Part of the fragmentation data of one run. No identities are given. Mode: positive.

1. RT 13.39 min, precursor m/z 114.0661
pic 72.9371 / 100; pic 90.9476 / 56; pic 91.0572 / 11; pic 108.9582 / 12; pic 114.0661 / 18

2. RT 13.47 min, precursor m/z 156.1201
pic 72.9370 / 12; pic 73.9375 / 6; pic 77.0416 / 9; pic 90.9476 / 10; pic 91.9479 / 4; pic 93.0365 / 5; pic 105.0729 / 100; pic 113.9636 / 15; pic 114.9662 / 15; pic 121.0680 / 4; pic 123.0835 / 4; pic 131.9742 / 11; pic 132.9764 / 14; pic 133.1042 / 35

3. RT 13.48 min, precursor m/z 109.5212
pic 77.9986 / 3; pic 86.0062 / 5; pic 87.0040 / 100; pic 96.0092 / 28

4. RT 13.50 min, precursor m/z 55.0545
pic 51.0233 / 2; pic 53.0025 / 19; pic 53.0389 / 35; pic 55.0545 / 100

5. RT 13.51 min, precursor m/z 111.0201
pic 55.0545 / 3; pic 87.0040 / 18; pic 88.0041 / 85; pic 96.0088 / 4; pic 97.0094 / 100; pic 106.0146 / 11; pic 109.0274 / 4

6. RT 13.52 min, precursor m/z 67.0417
pic 51.7398 / 12; pic 51.9155 / 9; pic 53.0025 / 27; pic 56.2568 / 9; pic 65.0386 / 100; pic 65.4388 / 11

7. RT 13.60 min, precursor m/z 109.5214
pic 77.9985 / 5; pic 87.0039 / 100; pic 96.0092 / 28

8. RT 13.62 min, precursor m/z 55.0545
pic 51.0232 / 1; pic 53.0025 / 18; pic 53.0389 / 35; pic 55.0545 / 100

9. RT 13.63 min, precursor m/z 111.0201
pic 55.0546 / 4; pic 87.0040 / 14; pic 88.0041 / 71; pic 96.0091 / 4; pic 97.0094 / 100; pic 106.0147 / 13

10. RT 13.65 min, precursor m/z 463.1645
pic 81.0700 / 2; pic 107.0493 / 2; pic 184.0733 / 8; pic 373.1964 / 10; pic 389.1500 / 2; pic 389.1925 / 6; pic 391.2080 / 49; pic 409.1758 / 2; pic 425.1697 / 5; pic 427.1848 / 56; pic 463.1611 / 100

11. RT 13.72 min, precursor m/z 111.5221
pic 70.9418 / 14; pic 79.9964 / 3; pic 88.0041 / 84; pic 88.9522 / 8; pic 89.0018 / 58; pic 97.0094 / 100; pic 98.0071 / 74; pic 106.0147 / 11; pic 107.0124 / 8; pic 109.0275 / 8

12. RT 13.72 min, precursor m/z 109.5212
pic 72.9370 / 3; pic 77.9985 / 5; pic 86.0062 / 3; pic 87.0039 / 100; pic 96.0092 / 27

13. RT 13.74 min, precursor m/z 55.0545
pic 53.0025 / 18; pic 53.0389 / 38; pic 55.0545 / 100

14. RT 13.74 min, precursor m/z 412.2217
pic 184.0730 / 13; pic 226.1438 / 4; pic 336.2515 / 4; pic 354.2627 / 13; pic 358.2372 / 4; pic 376.2459 / 100

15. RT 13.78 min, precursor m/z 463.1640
pic 141.0183 / 2; pic 184.0731 / 14; pic 191.1069 / 2; pic 205.1228 / 2; pic 287.2005 / 2; pic 373.1961 / 4; pic 389.1941 / 3; pic 391.2082 / 25; pic 425.1691 / 4; pic 427.1849 / 49; pic 463.1610 / 100

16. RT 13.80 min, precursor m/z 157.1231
pic 74.9375 / 24; pic 92.9480 / 17; pic 105.0729 / 19; pic 106.0724 / 13; pic 106.0768 / 8; pic 115.9639 / 100; pic 133.1045 / 3; pic 133.9745 / 45; pic 134.1076 / 9

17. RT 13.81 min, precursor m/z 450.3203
pic 92.0817 / 4; pic 98.0599 / 4; pic 116.0706 / 5; pic 158.0811 / 5; pic 184.0729 / 38; pic 376.2169 / 9; pic 409.1613 / 100; pic 414.2271 / 20; pic 414.2958 / 11

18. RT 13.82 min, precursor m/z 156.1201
pic 77.0416 / 10; pic 93.0366 / 5; pic 105.0729 / 100; pic 113.9635 / 3; pic 123.0835 / 4; pic 133.1042 / 37

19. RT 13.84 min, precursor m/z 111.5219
pic 55.0545 / 3; pic 57.9349 / 4; pic 70.9418 / 10; pic 78.9986 / 4; pic 88.0041 / 95; pic 88.9522 / 5; pic 89.0018 / 74; pic 97.0094 / 100; pic 98.0071 / 78; pic 106.0147 / 12; pic 107.0124 / 11; pic 109.0276 / 6

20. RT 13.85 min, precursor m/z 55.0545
pic 51.0231 / 2; pic 53.0025 / 16; pic 53.0137 / 3; pic 53.0389 / 33; pic 55.0545 / 100

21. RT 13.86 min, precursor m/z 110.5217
pic 72.9371 / 3; pic 77.9985 / 6; pic 87.0039 / 100; pic 88.0041 / 53; pic 90.9475 / 3; pic 96.0092 / 23; pic 97.0094 / 58; pic 106.0147 / 7

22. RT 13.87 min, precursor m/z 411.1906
pic 57.0701 / 4; pic 71.0855 / 4; pic 85.1012 / 3; pic 184.0731 / 38; pic 357.2020 / 3; pic 375.2134 / 100; pic 411.1906 / 74

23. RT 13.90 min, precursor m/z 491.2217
pic 184.0733 / 16; pic 294.2426 / 4; pic 395.2895 / 17; pic 417.2717 / 100; pic 419.2792 / 6; pic 453.2496 / 11; pic 455.2458 / 13; pic 491.2199 / 4

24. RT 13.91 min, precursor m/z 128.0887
pic 59.0313 / 6; pic 61.0106 / 3; pic 62.9898 / 11; pic 75.0260 / 5; pic 77.0416 / 95; pic 79.0209 / 4; pic 81.0002 / 15; pic 82.0649 / 4; pic 93.0365 / 33; pic 96.9951 / 6; pic 105.0729 / 100; pic 111.0915 / 4; pic 123.0834 / 3; pic 128.0888 / 8

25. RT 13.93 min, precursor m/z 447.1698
pic 57.0701 / 4; pic 69.0697 / 4; pic 71.0854 / 6; pic 95.0851 / 4; pic 184.0731 / 65; pic 185.0762 / 5; pic 192.9791 / 3; pic 357.2030 / 27; pic 373.1976 / 12; pic 375.2131 / 100; pic 409.1736 / 8; pic 411.1901 / 65; pic 429.1564 / 5; pic 447.1652 / 84

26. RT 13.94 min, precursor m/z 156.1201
pic 77.0416 / 10; pic 87.0623 / 4; pic 93.0365 / 5; pic 105.0729 / 100; pic 123.0834 / 4; pic 133.1042 / 36

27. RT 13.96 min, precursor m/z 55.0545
pic 53.0025 / 19; pic 53.0389 / 41; pic 55.0545 / 100

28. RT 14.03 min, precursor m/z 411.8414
pic 184.0731 / 17; pic 354.2631 / 21; pic 376.2449 / 100

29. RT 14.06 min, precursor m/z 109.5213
pic 77.9986 / 3; pic 86.0063 / 4; pic 87.0039 / 100; pic 96.0092 / 31

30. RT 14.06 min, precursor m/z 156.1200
pic 72.9371 / 19; pic 73.9376 / 10; pic 77.0417 / 8; pic 90.9477 / 11; pic 91.9480 / 6; pic 93.0365 / 5; pic 98.0964 / 5; pic 105.0730 / 100; pic 113.9636 / 22; pic 114.9662 / 19; pic 131.9739 / 12; pic 132.9765 / 17; pic 133.1042 / 32

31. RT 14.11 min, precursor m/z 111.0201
pic 57.9350 / 3; pic 87.0039 / 9; pic 88.0041 / 67; pic 97.0094 / 100; pic 106.0146 / 17

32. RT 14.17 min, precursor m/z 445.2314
pic 184.0723 / 4; pic 373.1976 / 37; pic 409.1738 / 58; pic 409.2552 / 100; pic 445.2306 / 59

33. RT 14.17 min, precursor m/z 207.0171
pic 115.9639 / 100; pic 116.9716 / 3; pic 133.9745 / 41; pic 156.9904 / 7; pic 158.0110 / 4; pic 165.9905 / 11; pic 184.0013 / 32

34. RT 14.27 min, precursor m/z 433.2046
pic 89.0599 / 1; pic 92.0816 / 2; pic 102.9373 / 1; pic 150.0331 / 1; pic 162.1149 / 1; pic 184.0733 / 3; pic 258.2482 / 1; pic 320.2595 / 1; pic 357.2030 / 2; pic 363.0975 / 1; pic 395.1792 / 4; pic 433.2049 / 100

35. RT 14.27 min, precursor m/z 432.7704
pic 184.0735 / 5; pic 394.1841 / 1; pic 395.1786 / 2; pic 432.7704 / 100

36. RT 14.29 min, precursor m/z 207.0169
pic 115.9639 / 100; pic 133.9745 / 44; pic 142.9750 / 3; pic 156.9908 / 5; pic 158.0107 / 4; pic 165.9906 / 11; pic 184.0013 / 30

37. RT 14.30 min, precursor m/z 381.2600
pic 76.8958 / 1; pic 87.9814 / 1; pic 88.0930 / 1; pic 90.9181 / 1; pic 92.0808 / 2; pic 157.9358 / 1; pic 171.0627 / 13; pic 173.0783 / 2; pic 184.0737 / 1; pic 276.1327 / 2; pic 340.3552 / 2; pic 345.2027 / 11; pic 345.2409 / 1; pic 381.2604 / 100

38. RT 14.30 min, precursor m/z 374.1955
pic 278.2196 / 6; pic 296.2296 / 14; pic 336.2220 / 100; pic 338.2264 / 3; pic 374.1941 / 61

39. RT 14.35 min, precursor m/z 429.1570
pic 59.0493 / 2; pic 89.0594 / 3; pic 92.0821 / 6; pic 221.2828 / 3; pic 339.1906 / 3; pic 355.1880 / 6; pic 356.3978 / 3; pic 357.2032 / 54; pic 390.8473 / 3; pic 391.2464 / 4; pic 393.1799 / 65; pic 429.1564 / 100

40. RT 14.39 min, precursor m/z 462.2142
pic 294.2415 / 3; pic 368.2779 / 8; pic 390.2606 / 100; pic 390.3119 / 4; pic 404.2550 / 16; pic 425.3492 / 3; pic 426.1932 / 4; pic 426.2386 / 27

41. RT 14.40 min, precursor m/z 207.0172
pic 115.9639 / 100; pic 133.9745 / 45; pic 156.9904 / 6; pic 158.0108 / 4; pic 165.9907 / 10; pic 184.0014 / 29

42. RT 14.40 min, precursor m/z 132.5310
pic 79.9965 / 3; pic 86.0963 / 17; pic 88.0041 / 8; pic 88.0213 / 5; pic 89.0019 / 87; pic 97.0094 / 10; pic 98.0071 / 100; pic 101.0113 / 4; pic 107.0126 / 9; pic 110.0259 / 5; pic 117.9593 / 17; pic 118.9674 / 7; pic 119.0307 / 4

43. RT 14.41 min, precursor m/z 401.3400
pic 57.0701 / 10; pic 81.0699 / 11; pic 83.0854 / 9; pic 95.0855 / 15; pic 97.1011 / 9; pic 109.1011 / 11; pic 173.1322 / 9; pic 219.2096 / 12; pic 233.1534 / 10; pic 235.1692 / 12; pic 247.1688 / 17; pic 287.2730 / 12; pic 289.2155 / 12; pic 401.3404 / 100

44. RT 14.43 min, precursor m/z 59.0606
pic 58.4431 / 4; pic 59.0495 / 19; pic 59.0606 / 100; pic 59.0687 / 24

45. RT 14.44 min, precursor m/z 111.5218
pic 57.9349 / 5; pic 70.0651 / 8; pic 71.0602 / 3; pic 88.0041 / 79; pic 89.0018 / 58; pic 97.0094 / 100; pic 98.0071 / 70; pic 106.0146 / 14; pic 107.0125 / 9; pic 109.0278 / 5

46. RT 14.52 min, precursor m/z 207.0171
pic 115.9639 / 100; pic 133.9745 / 48; pic 142.9750 / 3; pic 156.9905 / 6; pic 158.0108 / 4; pic 165.9907 / 12; pic 184.0014 / 31

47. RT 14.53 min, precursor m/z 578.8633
pic 59.0492 / 1; pic 89.0595 / 1; pic 578.8643 / 100

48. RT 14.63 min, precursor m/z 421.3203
pic 57.0701 / 3; pic 92.0809 / 7; pic 109.1006 / 3; pic 141.0888 / 5; pic 146.9816 / 78; pic 184.0734 / 7; pic 203.0441 / 13; pic 221.0545 / 26; pic 301.2592 / 3; pic 321.1432 / 100; pic 358.2510 / 6; pic 358.8182 / 4; pic 367.3378 / 7; pic 421.3236 / 10

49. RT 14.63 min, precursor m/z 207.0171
pic 115.9640 / 100; pic 133.9746 / 45; pic 142.9747 / 3; pic 156.9907 / 5; pic 158.0106 / 3; pic 165.9908 / 10; pic 184.0014 / 30

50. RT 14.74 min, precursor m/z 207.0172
pic 115.9639 / 100; pic 116.9717 / 3; pic 133.9745 / 41; pic 156.9903 / 5; pic 165.9907 / 10; pic 184.0013 / 29

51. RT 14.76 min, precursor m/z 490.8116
pic 490.3094 / 100; pic 490.4585 / 1; pic 490.8120 / 74; pic 490.9664 / 13; pic 491.3106 / 11

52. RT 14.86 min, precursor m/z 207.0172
pic 115.9639 / 100; pic 116.9718 / 3; pic 133.9745 / 44; pic 142.9751 / 4; pic 156.9905 / 6; pic 158.0108 / 4; pic 165.9907 / 11; pic 184.0013 / 33

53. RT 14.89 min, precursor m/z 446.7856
pic 59.0491 / 1; pic 149.0227 / 1; pic 181.1478 / 1; pic 446.7857 / 100

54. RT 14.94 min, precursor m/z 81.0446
pic 54.0341 / 100; pic 70.1021 / 6; pic 79.0541 / 13; pic 81.0450 / 46

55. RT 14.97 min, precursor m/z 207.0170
pic 115.9639 / 100; pic 133.9745 / 46; pic 142.9746 / 3; pic 156.9904 / 6; pic 158.0107 / 4; pic 165.9908 / 12; pic 184.0012 / 32

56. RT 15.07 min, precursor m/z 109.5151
pic 77.9986 / 5; pic 86.0064 / 3; pic 87.0039 / 100; pic 96.0091 / 25

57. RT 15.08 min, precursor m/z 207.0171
pic 115.9639 / 100; pic 116.9717 / 3; pic 133.9745 / 46; pic 156.9905 / 5; pic 158.0107 / 3; pic 165.9906 / 11; pic 184.0013 / 30

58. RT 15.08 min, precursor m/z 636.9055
pic 59.0494 / 1; pic 89.0596 / 1; pic 133.0859 / 1; pic 184.0735 / 1; pic 636.9053 / 100

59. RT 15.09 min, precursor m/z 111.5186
pic 57.9350 / 4; pic 70.0653 / 3; pic 88.0041 / 79; pic 89.0018 / 57; pic 97.0094 / 100; pic 98.0071 / 89; pic 106.0146 / 16; pic 107.0124 / 12

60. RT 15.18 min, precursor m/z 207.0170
pic 115.9639 / 100; pic 133.9745 / 46; pic 156.9904 / 5; pic 158.0110 / 3; pic 165.9908 / 11; pic 184.0014 / 31

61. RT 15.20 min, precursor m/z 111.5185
pic 57.9350 / 4; pic 88.0041 / 67; pic 89.0018 / 47; pic 97.0094 / 100; pic 98.0071 / 71; pic 106.0148 / 14; pic 107.0119 / 9; pic 109.0274 / 3

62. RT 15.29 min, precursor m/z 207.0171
pic 115.9639 / 100; pic 133.9745 / 47; pic 142.9746 / 3; pic 156.9903 / 6; pic 158.0106 / 4; pic 165.9906 / 10; pic 184.0013 / 33

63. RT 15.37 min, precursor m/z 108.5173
pic 55.9793 / 10; pic 67.0542 / 15; pic 86.0063 / 100; pic 92.0789 / 24; pic 93.0661 / 10; pic 95.0114 / 27

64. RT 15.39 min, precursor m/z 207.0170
pic 115.9639 / 100; pic 133.9745 / 47; pic 156.9902 / 5; pic 158.0109 / 3; pic 165.9906 / 11; pic 184.0012 / 30

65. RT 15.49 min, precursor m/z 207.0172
pic 115.9639 / 100; pic 133.9745 / 49; pic 156.9903 / 6; pic 158.0110 / 4; pic 165.9908 / 11; pic 184.0013 / 33

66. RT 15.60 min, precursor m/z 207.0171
pic 115.9639 / 100; pic 133.9745 / 44; pic 142.9748 / 3; pic 156.9904 / 5; pic 158.0109 / 4; pic 165.9907 / 10; pic 184.0013 / 32

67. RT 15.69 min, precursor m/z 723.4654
pic 59.0492 / 1; pic 89.0595 / 1; pic 184.0723 / 1; pic 337.2344 / 1; pic 338.2377 / 1; pic 339.2498 / 1; pic 461.8131 / 1; pic 558.0010 / 1; pic 723.4643 / 100

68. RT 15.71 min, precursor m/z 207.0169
pic 115.9639 / 100; pic 133.9744 / 44; pic 142.9747 / 3; pic 156.9902 / 5; pic 158.0109 / 3; pic 165.9906 / 11; pic 184.0012 / 31

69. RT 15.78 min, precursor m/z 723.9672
pic 59.0492 / 1; pic 89.0596 / 1; pic 104.1167 / 1; pic 133.9525 / 1; pic 136.9283 / 1; pic 244.2056 / 1; pic 305.1898 / 1; pic 339.2479 / 1; pic 373.8113 / 1; pic 393.7598 / 1; pic 541.1318 / 1; pic 723.9689 / 100

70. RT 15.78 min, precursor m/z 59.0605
pic 54.0160 / 4; pic 57.0924 / 5; pic 59.0605 / 100

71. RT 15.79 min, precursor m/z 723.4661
pic 59.0493 / 1; pic 89.0595 / 1; pic 241.1967 / 1; pic 338.2355 / 1; pic 339.2466 / 1; pic 723.4639 / 100

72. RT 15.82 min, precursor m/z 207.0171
pic 115.9639 / 100; pic 133.9745 / 45; pic 142.9747 / 4; pic 156.9904 / 6; pic 158.0111 / 3; pic 165.9906 / 9; pic 184.0013 / 33

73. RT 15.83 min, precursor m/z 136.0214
pic 54.0340 / 1; pic 68.0494 / 2; pic 76.8715 / 1; pic 91.0541 / 1; pic 92.8673 / 1; pic 95.0603 / 2; pic 109.0760 / 3; pic 136.0215 / 100

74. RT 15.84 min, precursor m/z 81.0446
pic 54.0341 / 100; pic 79.0540 / 6; pic 81.0449 / 47

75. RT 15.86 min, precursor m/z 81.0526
pic 53.0389 / 1; pic 54.0341 / 24; pic 79.0541 / 2; pic 81.0527 / 100

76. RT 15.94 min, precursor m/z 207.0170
pic 115.9639 / 100; pic 133.9745 / 44; pic 156.9903 / 6; pic 165.9906 / 12; pic 184.0013 / 28

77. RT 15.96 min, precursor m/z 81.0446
pic 53.0389 / 5; pic 54.0341 / 100; pic 79.0542 / 7; pic 81.0451 / 48

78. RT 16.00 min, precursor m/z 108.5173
pic 68.0495 / 38; pic 86.0064 / 100; pic 92.0781 / 64; pic 92.0831 / 55; pic 95.0115 / 46

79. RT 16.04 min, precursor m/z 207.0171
pic 115.9639 / 100; pic 133.9745 / 46; pic 142.9745 / 3; pic 156.9905 / 5; pic 158.0108 / 3; pic 165.9907 / 10; pic 184.0013 / 33

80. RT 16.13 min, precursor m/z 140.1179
pic 57.9350 / 16; pic 98.9611 / 4; pic 116.9717 / 100

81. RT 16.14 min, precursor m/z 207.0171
pic 115.9639 / 100; pic 133.9745 / 45; pic 156.9905 / 6; pic 158.0110 / 4; pic 165.9909 / 10; pic 184.0013 / 35

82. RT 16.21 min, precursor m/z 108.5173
pic 53.9411 / 32; pic 56.0493 / 29; pic 68.0494 / 69; pic 81.0445 / 68; pic 81.0867 / 35; pic 82.0649 / 100; pic 86.0063 / 84; pic 86.9879 / 34; pic 94.9755 / 41

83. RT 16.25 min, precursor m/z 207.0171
pic 115.9639 / 100; pic 133.9745 / 48; pic 142.9751 / 3; pic 156.9903 / 6; pic 158.0108 / 4; pic 165.9907 / 10; pic 184.0013 / 34

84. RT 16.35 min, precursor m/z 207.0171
pic 115.9639 / 100; pic 133.9745 / 47; pic 156.9904 / 6; pic 158.0111 / 4; pic 165.9906 / 12; pic 184.0014 / 33

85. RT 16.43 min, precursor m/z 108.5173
pic 57.0209 / 26; pic 67.0544 / 36; pic 78.9776 / 31; pic 81.0447 / 45; pic 86.0062 / 100; pic 95.0111 / 31

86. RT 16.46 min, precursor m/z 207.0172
pic 115.9639 / 100; pic 133.9745 / 48; pic 142.9746 / 3; pic 156.9906 / 6; pic 158.0107 / 3; pic 165.9907 / 10; pic 184.0013 / 33

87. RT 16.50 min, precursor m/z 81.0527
pic 54.0341 / 48; pic 79.0540 / 4; pic 81.0527 / 100

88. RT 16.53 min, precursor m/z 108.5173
pic 67.0542 / 35; pic 68.0497 / 47; pic 81.0447 / 54; pic 86.0063 / 100; pic 94.0802 / 28

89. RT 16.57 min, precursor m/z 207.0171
pic 115.9639 / 100; pic 133.9745 / 43; pic 142.9747 / 3; pic 156.9905 / 6; pic 158.0105 / 4; pic 165.9908 / 11; pic 184.0013 / 32

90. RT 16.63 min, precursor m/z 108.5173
pic 86.0063 / 100; pic 86.0115 / 36; pic 95.0117 / 44

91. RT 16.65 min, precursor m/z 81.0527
pic 54.0341 / 87; pic 81.0527 / 100

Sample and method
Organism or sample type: Homo sapiens
Sample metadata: material: cord serum; method: LC-MS/MS positive, data-dependent MS2 setting IE2
Title: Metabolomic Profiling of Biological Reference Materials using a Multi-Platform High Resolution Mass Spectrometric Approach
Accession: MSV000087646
